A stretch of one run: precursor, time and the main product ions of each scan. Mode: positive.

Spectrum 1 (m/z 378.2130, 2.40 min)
Product m/z;RA
97.023;33
99.049;59
111.137;20
113.034;22
157.114;45
248.133;28
261.073;33
343.171;26
360.286;90
361.260;100

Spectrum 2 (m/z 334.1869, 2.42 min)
Product m/z;RA
97.053;23
100.991;18
109.044;19
113.109;19
115.097;18
169.147;18
171.133;20
299.188;21
316.241;57
317.135;100

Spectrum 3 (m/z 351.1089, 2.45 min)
Product m/z;RA
121.066;36
123.081;100
123.115;37
124.869;33
152.856;33
171.121;50
209.003;41
314.194;30
333.247;52

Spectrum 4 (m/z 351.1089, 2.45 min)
Product m/z;RA
123.123;13
195.179;12
218.199;8
291.213;11
293.108;21
305.363;16
309.262;10
315.287;21
319.254;8
333.341;100

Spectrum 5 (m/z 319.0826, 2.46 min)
Product m/z;RA
97.131;8
156.993;21
259.214;11
273.223;11
277.242;9
283.154;11
291.196;8
300.195;14
301.139;89
302.094;100

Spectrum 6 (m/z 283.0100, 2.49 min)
Product m/z;RA
89.039;54
133.022;88
177.107;100
195.159;25
221.129;12
237.143;10
239.074;14
241.052;5
247.154;5
265.146;39

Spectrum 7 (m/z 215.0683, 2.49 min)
Product m/z;RA
71.082;6
83.067;19
97.009;11
101.072;22
119.041;100
137.080;3
165.050;10
183.066;3
185.118;3
197.129;4

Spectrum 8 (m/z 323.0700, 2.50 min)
Product m/z;RA
97.005;20
101.060;5
127.016;100
149.037;8
167.047;12
179.047;7
197.058;60
227.069;51
245.079;45
273.030;16

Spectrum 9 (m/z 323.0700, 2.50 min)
Product m/z;RA
197.043;21
209.053;4
227.042;29
245.056;100
263.010;6
265.128;4
273.000;17
277.161;4
291.016;73
305.074;51

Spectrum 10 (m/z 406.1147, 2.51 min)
Product m/z;RA
97.058;8
114.044;100
157.190;7
293.038;22
317.333;11
345.275;11
371.202;13
387.356;27
388.267;28
389.195;46

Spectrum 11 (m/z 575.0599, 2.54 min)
Product m/z;RA
123.042;10
181.084;9
183.063;4
195.100;8
211.094;4
239.126;4
255.122;5
283.012;100
315.038;94
575.063;6

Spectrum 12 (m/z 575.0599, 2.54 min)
Product m/z;RA
283.027;92
315.040;100
445.245;4
461.302;3
487.320;3
493.105;8
515.322;6
517.407;3
539.257;4
557.378;8

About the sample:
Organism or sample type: Homo sapiens
Mass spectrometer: LTQ Velos ETD
Material: blood plasma
Method: LC-MS/MS lipidomics, positive mode
Dataset: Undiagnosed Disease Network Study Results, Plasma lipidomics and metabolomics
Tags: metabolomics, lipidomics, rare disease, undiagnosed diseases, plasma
